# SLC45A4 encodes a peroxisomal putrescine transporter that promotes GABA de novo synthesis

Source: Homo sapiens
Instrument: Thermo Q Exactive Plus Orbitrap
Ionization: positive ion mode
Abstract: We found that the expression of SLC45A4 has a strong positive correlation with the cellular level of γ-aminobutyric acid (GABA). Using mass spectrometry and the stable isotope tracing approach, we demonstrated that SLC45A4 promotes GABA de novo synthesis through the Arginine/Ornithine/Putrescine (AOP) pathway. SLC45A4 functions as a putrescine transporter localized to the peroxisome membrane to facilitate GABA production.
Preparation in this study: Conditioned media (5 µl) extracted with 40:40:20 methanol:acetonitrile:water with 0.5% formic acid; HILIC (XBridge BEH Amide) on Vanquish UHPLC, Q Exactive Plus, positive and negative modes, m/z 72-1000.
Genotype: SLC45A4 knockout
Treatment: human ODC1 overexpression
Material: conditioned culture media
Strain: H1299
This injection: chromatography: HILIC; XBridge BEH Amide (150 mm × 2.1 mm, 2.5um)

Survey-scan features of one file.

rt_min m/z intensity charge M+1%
1.22 708.489 6.5e5 1 44
1.22 752.516 4.0e5 1 40
1.23 332.331 4.2e6 1 26
1.25 313.322 4.4e6 - -
1.25 304.300 1.3e6 1 22
1.27 314.325 9.1e5 1 11
1.27 554.906 2.3e6 1 17
1.27 571.933 1.6e6 1 18
1.27 288.290 6.5e5 - -
1.27 537.879 6.1e5 1 21
1.28 578.906 5.1e5 1 20
1.28 552.911 4.1e5 1 18
1.32 697.454 4.0e5 2 71
1.32 719.467 4.0e5 2 63
1.32 675.440 3.6e5 2 74
1.32 653.427 3.4e5 2 61
1.35 672.409 3.3e5 2 71
1.37 628.383 4.2e5 1 23
1.37 606.370 4.1e5 - -
1.37 562.344 3.6e5 2 53
1.37 650.396 3.5e5 2 63
1.38 584.357 3.5e5 2 64
1.40 146.165 1.1e6 1 8
1.40 152.203 3.2e5 - -
1.41 203.223 4.2e5 1 12
1.41 176.140 7.2e5 - -
1.42 165.051 3.2e6 1 5
1.42 104.993 7.1e5 - -
1.42 184.046 3.8e5 - -
1.42 166.052 3.4e5 - -
1.42 181.029 9.7e6 1 7
1.42 140.002 1.6e6 1 5
1.42 222.055 1.3e6 1 9
1.42 206.078 4.1e5 - -
1.43 241.050 1.7e6 1 11
1.43 222.005 9.6e5 1 7
1.44 217.105 5.9e5 - -
1.45 200.023 1.9e6 - -
1.45 225.072 5.1e5 1 12
1.45 194.118 3.6e5 - -
1.45 175.001 1.1e6 - -
1.45 167.049 4.5e5 - -
1.45 176.997 4.5e5 - -
1.45 130.159 3.4e5 - -
1.46 160.076 4.1e5 - -
1.49 214.988 3.9e5 - -
1.53 173.079 4.9e5 - -
1.68 571.933 1.8e7 1 20
1.68 554.906 1.7e7 1 19
1.68 537.879 4.3e6 1 19
1.68 552.911 3.4e6 1 17
1.68 569.937 3.3e6 1 19
1.68 578.906 2.9e6 1 21
1.68 614.939 1.5e6 1 21
1.68 597.913 1.3e6 1 21
1.68 588.959 1.0e6 1 20
1.68 535.883 8.3e5 1 16
1.68 619.882 6.0e5 1 21
1.68 595.934 7.4e5 1 22
1.68 576.911 5.6e5 1 23
1.78 554.906 8.8e6 1 19
1.78 571.933 6.7e6 1 20
1.78 537.879 2.4e6 1 18
1.78 569.937 1.2e6 1 17
1.78 597.913 7.0e5 - -
1.78 614.939 6.3e5 1 19
1.78 535.884 4.5e5 - -
1.79 578.906 1.9e6 1 21
1.79 552.911 1.6e6 1 16
1.79 576.911 3.5e5 - -
1.87 554.906 6.4e6 1 19
1.87 571.933 4.1e6 1 20
1.87 537.879 1.9e6 1 18
1.87 578.906 1.8e6 1 22
1.87 552.911 1.2e6 1 19
1.87 569.937 7.9e5 1 17
1.87 597.913 5.5e5 1 22
1.87 614.939 4.4e5 1 22
1.87 576.911 3.5e5 - -
1.87 535.884 3.4e5 - -
1.90 343.154 5.9e5 1 22
1.91 288.290 4.0e5 - -
1.91 361.222 2.5e6 - -
1.95 277.128 5.6e5 1 15
1.95 251.186 5.4e5 - -
1.95 208.170 5.3e5 - -
1.95 362.226 4.9e5 1 16
1.95 227.068 3.6e5 - -
1.95 114.092 8.2e5 1 7
1.95 193.144 8.0e5 - -
1.95 379.252 7.8e5 - -
1.95 242.079 5.7e5 1 12
1.95 244.094 4.7e5 - -
1.95 225.052 4.3e5 1 11
1.95 117.103 3.3e5 - -
1.96 383.204 1.1e6 - -
1.96 219.134 4.2e5 - -
1.97 263.160 5.4e5 1 10
1.97 193.002 4.1e5 - -
1.98 203.068 6.0e5 1 10
1.98 244.264 4.2e5 - -
1.98 307.187 3.5e5 - -
1.99 310.201 7.9e5 1 27
1.99 230.248 4.0e5 - -
1.99 524.372 3.6e5 1 31
1.99 130.159 4.5e6 1 9
1.99 169.134 2.7e6 1 10
1.99 123.056 2.6e6 1 7
2.00 205.147 3.4e5 - -
2.00 309.127 1.1e7 1 16
2.00 300.202 2.0e6 1 13
2.00 256.176 1.6e6 1 10
2.00 388.254 1.2e6 1 16
2.00 432.281 1.0e6 1 20
2.00 476.307 8.4e5 1 25
2.00 520.333 7.2e5 1 26
2.00 496.340 6.6e5 - -
2.00 367.180 6.5e5 1 16
2.00 564.360 6.3e5 1 23
2.00 202.084 5.0e5 - -
2.00 608.386 4.3e5 1 31
2.00 560.328 4.3e5 1 24
2.00 230.079 3.8e5 - -
2.00 604.354 3.7e5 1 33
2.00 283.175 3.5e5 1 13
2.00 648.381 3.5e5 1 28
2.01 195.123 3.8e6 1 10
2.01 239.149 1.6e6 1 11
2.01 344.228 1.5e6 1 15
2.01 212.149 7.9e5 - -
2.01 331.109 7.5e5 1 16
2.01 516.302 3.3e5 1 28
2.01 217.105 7.0e5 - -
2.04 554.906 5.8e6 1 18
2.04 571.933 4.1e6 1 19
2.04 537.879 1.6e6 1 18
2.04 578.906 1.4e6 1 20
2.04 552.911 1.2e6 - -
2.04 569.937 7.4e5 - -
2.04 597.913 5.3e5 - -
2.04 614.939 4.4e5 - -
2.05 202.180 9.5e5 1 11
2.05 173.079 5.3e5 - -
2.09 200.023 3.6e5 - -
2.11 241.050 3.6e5 - -
2.17 571.933 6.6e6 1 20
2.17 569.937 1.3e6 1 16
2.17 597.913 8.0e5 1 20
2.17 614.939 7.6e5 1 20
2.17 535.884 4.4e5 1 16
2.17 576.911 3.6e5 1 18
2.17 554.906 8.5e6 1 19
2.17 537.879 2.4e6 1 19
2.17 578.906 1.9e6 1 22
2.17 552.911 1.6e6 1 18
2.17 214.988 3.3e5 - -
2.29 554.906 7.2e6 1 19
2.29 571.933 5.8e6 1 20
2.29 537.879 2.0e6 1 18
2.29 578.906 1.6e6 1 20
2.29 552.911 1.4e6 1 15
2.29 569.937 1.1e6 1 17
2.29 597.913 6.3e5 - -
2.29 614.939 6.0e5 1 22
2.29 535.884 3.7e5 1 16
2.29 576.911 3.3e5 1 18
2.34 152.071 3.8e5 1 10
2.34 170.081 6.5e6 1 9
2.38 554.906 6.4e6 1 18
2.38 571.933 5.0e6 1 19
2.38 537.879 1.8e6 1 18
2.38 578.906 1.5e6 1 21
2.38 552.911 1.2e6 1 16
2.38 569.937 9.3e5 1 17
2.38 614.939 4.5e5 - -
2.38 535.884 3.3e5 1 16
2.53 168.066 4.4e5 - -
2.53 554.906 7.9e6 1 19
2.53 571.933 6.4e6 1 20
2.53 537.879 2.2e6 1 19
2.53 578.906 1.8e6 1 22
2.53 552.911 1.5e6 1 17
2.53 569.937 1.2e6 1 17
2.53 614.939 7.3e5 1 21
2.53 597.913 6.3e5 1 27
2.53 535.884 4.3e5 1 15
2.53 576.911 3.7e5 1 18
2.75 554.906 9.0e6 1 20
2.75 571.933 7.2e6 1 21
2.75 537.879 2.5e6 1 20
2.75 578.906 2.0e6 1 21
2.75 552.911 1.7e6 1 16
2.75 569.937 1.4e6 1 18
2.75 597.913 7.6e5 1 20
2.75 614.939 7.4e5 1 20
2.75 535.884 4.6e5 1 18
2.75 576.911 4.0e5 1 21
2.75 595.934 3.5e5 1 20
2.75 214.988 3.3e5 - -
2.76 137.046 3.5e5 - -
